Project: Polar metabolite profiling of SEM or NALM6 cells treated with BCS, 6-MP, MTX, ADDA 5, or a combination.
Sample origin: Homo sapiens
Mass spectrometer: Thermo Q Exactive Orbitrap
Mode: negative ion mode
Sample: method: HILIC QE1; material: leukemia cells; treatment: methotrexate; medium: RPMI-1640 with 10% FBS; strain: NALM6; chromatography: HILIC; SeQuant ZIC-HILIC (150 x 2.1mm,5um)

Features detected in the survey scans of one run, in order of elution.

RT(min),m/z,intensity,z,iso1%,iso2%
11.67,294.994,6.1e5,-,-,-
11.70,197.995,7.0e5,-,-,-
11.73,135.030,4.9e6,-,-,-
11.73,163.025,2.5e6,-,-,-
11.73,99.009,1.2e6,-,-,-
11.73,87.009,1.1e6,-,-,-
11.73,88.004,8.6e5,-,-,-
11.73,118.999,6.4e5,-,-,-
11.76,360.069,5.7e5,1,15,-
11.76,153.989,5.1e5,-,-,-
11.76,359.026,5.0e5,-,-,-
11.76,477.101,4.6e5,1,32,-
11.78,306.986,3.1e6,-,-,-
11.78,604.072,4.3e5,1,20,4
11.78,338.989,3.2e6,1,8,2
11.78,197.977,2.3e6,-,-,-
11.78,197.974,8.1e5,-,-,-
11.78,167.989,6.9e5,-,-,-
11.81,116.983,7.1e6,-,-,-
11.81,110.991,5.0e6,1,6,8
11.81,169.992,4.5e6,-,-,-
11.81,207.015,4.0e6,-,-,-
11.81,111.009,3.2e6,1,8,-
11.81,173.009,2.6e6,-,-,-
11.81,154.004,2.3e6,-,-,-
11.81,229.977,1.7e6,-,-,-
11.81,192.023,1.5e6,-,-,-
11.81,245.972,1.4e6,-,-,-
11.81,153.990,1.4e6,-,-,-
11.81,247.010,1.0e6,-,-,-
11.81,154.994,6.5e5,-,-,-
11.81,193.008,5.4e5,-,-,-
11.81,161.036,4.3e5,-,-,-
11.84,147.030,5.5e6,-,-,-
11.84,152.989,3.4e6,-,-,-
11.84,101.025,2.1e6,-,-,-
11.84,209.030,1.6e6,-,-,-
11.84,80.965,1.3e6,-,-,-
11.84,96.970,1.3e6,-,-,-
11.84,88.004,1.2e6,-,-,-
11.84,161.009,6.4e5,-,-,-
11.84,118.999,6.0e5,-,-,-
11.84,98.025,4.8e5,-,-,-
11.84,74.025,4.4e5,-,-,-
11.84,188.020,4.4e5,-,-,-
11.86,110.991,5.6e6,1,6,8
11.86,129.020,5.3e6,1,6,-
11.86,117.019,1.3e6,-,-,-
11.86,129.031,1.1e6,-,-,-
11.86,83.025,5.4e5,-,-,-
11.86,85.005,5.0e5,-,-,-
11.89,135.030,6.9e6,-,-,-
11.89,122.991,2.9e6,1,8,25
11.89,197.998,2.8e6,-,-,-
11.89,136.994,2.3e6,-,-,-
11.89,168.984,2.1e6,-,-,-
11.89,154.997,1.8e6,-,-,-
11.89,139.994,1.7e6,-,-,-
11.89,335.063,1.5e6,-,-,-
11.89,135.986,1.3e6,-,-,-
11.89,107.992,1.2e6,-,-,-
11.89,166.015,1.0e6,-,-,-
11.89,382.063,9.5e5,1,14,-
11.89,156.996,8.7e5,-,-,-
11.89,98.490,7.2e5,-,-,-
11.89,126.986,6.4e5,-,-,-
11.89,198.063,5.8e5,-,-,-
11.89,360.058,5.5e5,-,-,-
11.92,481.978,3.8e6,1,10,4
11.92,138.986,2.3e6,-,-,-
11.92,151.994,2.2e6,-,-,-
11.92,198.986,1.7e6,-,-,-
11.92,251.470,1.4e6,2,21,-
11.92,503.947,1.1e6,1,23,10
11.92,108.004,9.3e5,-,-,-
11.92,219.969,9.2e5,-,-,-
11.92,197.003,8.3e5,-,-,-
11.92,245.972,8.1e5,-,-,-
11.92,185.987,8.0e5,-,-,-
11.92,402.012,6.5e5,1,11,-
11.92,548.993,6.1e5,1,21,-
11.92,140.035,5.4e5,-,-,-
11.92,167.989,5.4e5,-,-,-
11.92,154.981,4.9e5,-,-,-
11.95,307.990,4.9e5,-,-,-
12.00,306.986,3.7e6,-,-,-
12.00,395.969,2.6e6,1,9,-
12.00,458.903,1.6e6,1,14,56
12.00,319.031,1.4e6,-,-,-
12.00,125.007,1.1e6,-,-,-
12.00,337.042,8.0e5,-,-,-
12.00,390.069,6.7e5,1,22,-
12.00,174.017,6.6e5,-,-,-
12.00,382.966,5.9e5,1,18,-
12.00,449.058,4.5e5,1,20,-
12.03,96.970,1.2e6,-,-,-
12.03,83.025,5.5e5,-,-,-
12.05,161.009,5.9e5,-,-,-
12.05,154.004,5.2e5,-,-,-
12.05,118.999,4.6e5,-,-,-
12.05,226.018,4.4e5,-,-,-
12.08,216.015,3.4e6,1,7,-
12.08,396.961,1.5e6,-,-,-
12.08,339.057,1.0e6,1,14,-
12.08,461.058,9.9e5,1,22,-
12.08,304.079,8.5e5,1,19,-
12.08,197.995,7.3e5,-,-,-
12.08,95.980,4.9e5,-,-,-
12.08,322.981,4.7e5,1,16,-
12.08,638.032,4.5e5,-,-,-
12.08,267.073,4.4e5,1,18,-
12.11,85.004,4.7e5,-,-,-
12.14,115.004,1.7e6,-,-,-
12.14,103.004,1.3e6,-,-,-
12.16,138.020,3.4e6,-,-,-
12.16,315.995,2.5e6,-,-,-
12.16,172.025,1.5e6,-,-,-
12.16,364.991,7.2e5,-,-,-
12.16,229.959,6.7e5,-,-,-
12.16,388.946,5.8e5,-,-,-
12.18,349.042,4.3e5,1,11,-
12.22,315.995,2.4e6,1,12,-
12.30,88.988,4.8e6,-,-,-
12.33,129.020,4.6e6,-,-,-
12.33,315.995,1.8e6,-,-,-
12.33,80.965,1.4e6,-,-,-
12.33,87.009,1.1e6,-,-,-
12.33,89.025,1.1e6,-,-,-
12.33,75.009,1.0e6,-,-,-
12.33,96.970,9.5e5,-,-,-
12.33,76.970,7.1e5,-,-,-
12.33,74.025,5.7e5,-,-,-
12.33,85.030,5.6e5,-,-,-
12.33,95.980,5.1e5,-,-,-
12.33,138.965,4.4e5,-,-,-
12.33,100.986,4.4e5,-,-,-
12.38,256.956,5.8e5,1,9,-
12.41,73.017,4.6e5,-,-,-
12.43,88.988,4.5e6,-,-,-
12.52,361.042,7.2e6,1,15,3
12.52,138.020,2.4e6,-,-,-
12.52,315.995,2.3e6,1,9,-
12.52,155.000,7.0e5,-,-,-
12.54,306.986,3.3e6,1,13,8
12.54,141.019,1.3e6,-,-,-
12.54,312.037,7.2e5,1,11,-
12.57,521.984,2.3e6,-,-,-
12.57,543.953,1.7e6,1,23,16
12.60,315.995,1.5e6,-,-,-
12.62,337.042,1.8e6,1,13,3
12.62,229.959,6.5e5,1,9,12
12.65,345.058,7.9e5,1,10,5
12.65,219.015,7.6e5,-,-,-
12.65,289.021,5.0e5,-,-,-
12.73,347.026,5.5e6,1,16,3
12.73,187.966,2.9e6,1,4,4
12.73,111.009,1.7e6,-,-,-
12.73,101.025,1.6e6,-,-,-
12.73,143.976,1.3e6,-,-,-
12.73,80.965,1.2e6,-,-,-
12.73,76.970,8.3e5,-,-,-
12.73,129.031,7.8e5,-,-,-
12.73,155.000,7.4e5,-,-,-
12.73,271.473,6.9e5,-,-,-
12.73,161.009,6.4e5,-,-,-
12.73,437.030,6.4e5,-,-,-
12.73,83.025,5.4e5,-,-,-
12.82,124.017,7.2e5,-,-,-
12.90,116.983,3.9e6,-,-,-
12.90,101.025,1.5e6,-,-,-
12.95,197.997,4.9e5,-,-,-
12.95,332.063,4.7e5,1,14,-
12.98,135.030,6.1e6,-,-,-
12.98,145.014,4.6e6,-,-,-
12.98,138.020,2.7e6,-,-,-
12.98,106.996,2.4e6,1,6,4
12.98,191.020,2.2e6,1,8,-
12.98,123.999,1.6e6,-,-,-
12.98,111.009,1.6e6,1,7,-
12.98,115.004,1.2e6,-,-,-
12.98,166.015,8.7e5,1,18,-
12.98,155.000,8.2e5,-,-,-
12.98,142.999,7.8e5,-,-,-
12.98,163.025,7.1e5,-,-,-
12.98,397.017,5.4e5,1,28,-
12.98,133.014,5.3e5,-,-,-
13.01,129.020,4.8e6,1,6,-
13.01,147.030,4.7e6,-,-,-
13.01,88.988,3.6e6,-,-,-
13.01,105.019,2.9e6,1,4,-
13.01,101.025,1.7e6,-,-,-
13.01,99.009,1.4e6,-,-,-
13.01,80.965,1.3e6,-,-,-
13.01,89.025,1.2e6,-,-,-
13.01,117.019,1.2e6,-,-,-
13.01,88.004,1.1e6,-,-,-
13.01,75.009,9.5e5,-,-,-
13.01,96.970,9.3e5,-,-,-
13.01,129.031,8.9e5,-,-,-
13.01,95.980,5.5e5,-,-,-
